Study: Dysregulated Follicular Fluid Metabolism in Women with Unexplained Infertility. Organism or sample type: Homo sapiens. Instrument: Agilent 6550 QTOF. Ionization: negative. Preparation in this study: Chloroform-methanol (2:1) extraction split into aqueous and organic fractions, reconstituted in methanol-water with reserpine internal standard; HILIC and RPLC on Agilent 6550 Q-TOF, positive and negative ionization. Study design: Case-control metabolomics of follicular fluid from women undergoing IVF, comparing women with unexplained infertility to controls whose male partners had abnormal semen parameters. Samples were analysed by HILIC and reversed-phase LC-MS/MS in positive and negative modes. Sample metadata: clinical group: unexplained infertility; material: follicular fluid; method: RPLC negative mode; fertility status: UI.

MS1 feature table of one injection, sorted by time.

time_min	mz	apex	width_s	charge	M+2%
21.95	248.9174	2.9e2	6	-	-
21.95	151.9156	2.9e2	7	-	-
21.97	178.9739	8.2e2	36	-	-
21.97	268.9815	6.0e2	32	-	-
21.97	315.8280	5.5e2	27	-	-
21.97	368.9906	3.4e2	7	-	-
21.98	154.9492	1.2e3	23	-	-
21.98	217.8454	6.7e2	31	-	-
21.98	230.8993	4.2e2	19	-	-
21.98	238.8901	4.0e2	15	-	-
21.98	317.8259	3.8e2	19	-	-
22.00	180.9839	9.1e2	10	-	-
22.00	192.8812	6.8e2	44	-	-
22.00	408.8907	4.3e2	21	-	-
22.02	266.7949	7.0e2	42	-	-
22.02	209.8287	5.3e2	38	-	-
22.02	252.8960	4.8e2	12	-	-
22.02	206.8176	3.1e2	9	-	-
22.03	264.9871	6.5e2	10	-	-
22.03	228.9554	6.2e2	32	-	-
22.03	144.9420	3.9e2	25	-	-
22.07	178.9765	7.2e2	10	-	-
22.07	194.9027	6.9e2	14	-	-
22.07	266.9828	5.8e2	31	-	-
22.09	246.9214	8.5e2	43	-	-
22.09	281.2435	5.0e2	55	-	-
22.09	308.9921	4.3e2	28	-	-
22.09	152.9917	4.1e2	19	-	-
22.09	279.8509	4.0e2	16	-	-
22.09	103.9168	4.0e2	24	-	-
22.10	264.7763	8.7e2	15	-	-
22.10	218.9839	7.3e2	17	-	-
22.10	220.9798	7.0e2	57	-	-
22.10	296.9466	6.1e2	50	-	-
22.10	306.9960	6.0e2	10	-	-
22.10	208.8404	3.7e2	9	-	-
22.10	202.9899	3.6e2	25	-	-
22.10	166.9904	3.4e2	8	-	-
22.12	228.9853	6.9e2	40	-	-
22.12	170.8816	3.8e2	22	-	-
22.12	347.8856	3.5e2	11	-	-
22.14	252.9376	7.9e2	101	-	-
22.14	296.9044	5.9e2	8	-	-
22.14	212.9653	4.1e2	15	-	-
22.15	260.7777	6.3e2	13	-	-
22.15	263.8470	4.2e2	5	-	-
22.15	214.9943	4.0e2	11	-	-
22.17	202.9571	8.3e2	22	-	-
22.17	215.8648	2.7e2	6	-	-
22.19	134.8634	1.1e3	7	-	-
22.19	310.9097	5.4e2	35	-	-
22.19	148.9448	4.6e2	19	-	-
22.19	104.9933	3.2e2	8	-	-
22.20	258.8149	7.2e2	33	-	-
22.20	130.9631	5.5e2	18	-	-
22.20	250.8997	4.8e2	12	-	-
22.20	171.0161	4.7e2	8	-	-
22.20	212.8876	4.1e2	18	-	-
22.20	128.9930	4.0e2	18	-	-
22.20	236.9803	3.7e2	9	-	-
22.22	154.9485	1.3e3	10	-	-
22.22	214.9202	7.0e2	48	-	-
22.22	268.9076	6.9e2	46	-	-
22.22	162.9945	5.5e2	20	-	-
22.22	340.9937	5.2e2	14	-	-
22.24	236.8940	7.3e2	11	-	-
22.24	212.8542	5.0e2	10	-	-
22.24	279.2277	4.9e2	22	-	-
22.27	320.7375	6.4e2	30	-	-
22.27	261.8085	5.0e2	21	-	-
22.29	159.8466	8.5e2	12	-	-
22.29	222.9194	6.0e2	34	-	-
22.29	312.9059	5.7e2	10	-	-
22.29	150.9423	4.1e2	8	-	-
22.29	358.9884	3.6e2	26	-	-
22.29	193.0839	2.7e2	12	-	-
22.30	112.9025	6.2e2	110	-	-
22.30	182.9833	4.5e2	15	-	-
22.30	340.9876	4.4e2	7	-	-
22.32	179.8386	7.5e2	39	-	-
22.32	266.7728	6.8e2	11	-	-
22.32	236.9914	5.2e2	18	-	-
22.32	165.8310	4.6e2	11	-	-
22.32	166.9904	3.9e2	10	-	-
22.34	230.9825	8.7e2	47	-	-
22.34	130.9214	6.4e2	47	-	-
22.34	146.9838	5.4e2	9	-	-
22.34	257.9203	4.3e2	4	-	-
22.34	194.9827	3.5e2	18	-	-
22.34	196.9395	3.4e2	10	-	-
22.35	135.8924	5.7e2	28	-	-
22.35	266.9870	4.9e2	12	-	-
22.35	148.9461	4.1e2	9	-	-
22.35	276.9259	3.9e2	13	-	-
22.35	248.9176	3.4e2	12	-	-
22.35	124.8873	3.2e2	11	-	-
22.37	246.9942	5.1e2	5	-	-
22.37	258.9955	5.0e2	14	-	-
22.39	260.7825	8.2e2	18	-	-
22.39	292.9818	5.1e2	6	-	-
22.39	208.8397	5.0e2	13	-	-
22.40	256.9513	5.2e2	11	-	-
22.40	186.8664	5.1e2	6	-	-
22.40	221.1140	4.6e2	25	-	-
22.40	336.9905	3.0e2	9	-	-
22.42	236.8914	5.9e2	14	-	-
22.42	229.8694	4.2e2	19	-	-
22.42	176.9931	4.0e2	10	-	-
22.42	284.2631	2.5e2	11	-	-
22.44	272.9002	7.0e2	62	-	-
22.44	208.9822	4.6e2	15	-	-
22.44	270.9783	3.6e2	14	-	-
22.44	114.9305	3.1e2	16	-	-
22.47	134.8621	1.5e3	7	-	-
22.47	260.9249	6.3e2	39	-	-
22.47	280.9789	5.7e2	33	-	-
22.47	180.8550	5.1e2	43	-	-
22.47	340.9993	4.7e2	8	-	-
22.47	103.9170	4.2e2	13	-	-
22.49	176.9108	5.2e2	10	-	-
22.50	296.9038	9.9e2	36	-	-
22.50	262.9907	7.7e2	11	-	-
22.50	136.8594	6.8e2	12	-	-
22.50	212.8905	5.2e2	27	-	-
22.52	180.9781	1.0e3	11	-	-
22.52	306.9326	6.3e2	65	-	-
22.52	296.9464	4.9e2	15	-	-
22.52	210.8375	4.7e2	7	-	-
22.52	187.8676	4.4e2	22	-	-
22.52	232.9803	4.3e2	41	-	-
22.52	356.9137	4.3e2	10	-	-
22.52	317.0020	3.6e2	8	-	-
22.54	265.8441	5.7e2	43	-	-
22.54	270.7920	5.4e2	7	-	-
22.54	226.9896	4.0e2	8	-	-
22.54	212.9938	3.7e2	8	-	-
22.55	159.8416	8.9e2	35	-	-
22.55	171.0163	4.8e2	10	-	-
22.55	130.9645	4.5e2	21	-	-
22.55	202.9915	3.4e2	19	-	-
22.57	154.9435	1.2e3	7	-	-
22.57	254.9819	8.0e2	25	-	-
22.57	310.9093	5.0e2	15	-	-
22.57	407.8959	4.7e2	7	-	-
22.57	288.8719	4.6e2	15	-	-
22.57	347.8847	3.5e2	12	-	-
22.59	194.9022	7.9e2	22	-	-
22.59	236.8941	4.9e2	14	-	-
22.59	140.9506	4.4e2	45	-	-
22.59	304.9807	4.2e2	11	-	-
22.60	154.9246	8.8e2	13	-	-
22.60	159.8557	7.2e2	17	-	-
22.60	312.9038	6.2e2	23	-	-
22.60	198.9947	4.3e2	11	-	-
22.60	214.9917	3.7e2	8	-	-
22.62	194.9234	7.7e2	18	-	-
22.62	256.9487	6.5e2	42	-	-
22.62	200.9567	4.6e2	10	-	-
22.66	232.9211	1.3e3	12	-	-
22.66	242.9827	7.3e2	7	-	-
22.66	182.9833	4.6e2	11	-	-
22.66	292.8974	3.6e2	13	-	-
22.66	175.8371	3.2e2	9	-	-
22.67	218.9836	7.2e2	31	-	-
22.67	143.8625	6.3e2	10	-	-
22.67	236.8911	4.9e2	11	-	-
22.67	263.8465	4.9e2	28	-	-
22.67	174.9940	4.0e2	8	-	-
22.67	210.9960	3.5e2	8	-	-
22.67	258.9983	3.4e2	7	-	-
22.67	276.8762	3.3e2	12	-	-
22.69	210.9279	7.4e2	8	-	-
22.69	148.9459	4.1e2	25	-	-
22.69	110.9225	3.9e2	22	-	-
22.69	292.9800	3.8e2	15	-	-
22.69	144.9427	3.4e2	7	-	-
22.71	154.9471	1.4e3	13	-	-
22.71	220.9796	7.8e2	15	-	-
22.71	238.8901	4.9e2	13	-	-
22.71	298.8991	4.5e2	26	-	-
22.71	320.7379	4.5e2	14	-	-
22.71	300.9871	4.3e2	9	-	-
22.71	240.9849	3.5e2	13	-	-
22.72	203.8262	2.4e2	11	-	-
22.74	136.8600	4.9e2	12	-	-
22.74	142.9861	4.4e2	16	-	-
22.76	228.9560	6.0e2	6	-	-
22.76	408.8927	4.2e2	20	-	-
22.77	244.9810	5.0e2	42	-	-
22.77	302.9870	3.8e2	12	-	-
22.79	272.8984	5.9e2	11	-	-
22.79	228.9850	4.9e2	11	-	-
22.79	124.8882	4.7e2	13	-	-
22.79	208.9807	4.3e2	11	-	-
22.79	194.9842	3.8e2	18	-	-
22.79	198.9953	3.6e2	5	-	-
22.79	212.9919	3.0e2	12	-	-
22.81	306.9938	4.2e2	18	-	-
22.82	144.9885	3.7e2	17	-	-
22.86	270.7923	5.4e2	9	-	-
22.86	308.9876	3.7e2	9	-	-
22.86	206.8169	2.6e2	8	-	-
22.87	192.9862	1.0e3	8	-	-
22.89	103.9168	4.1e2	13	-	-
22.91	274.9894	3.8e2	8	-	-
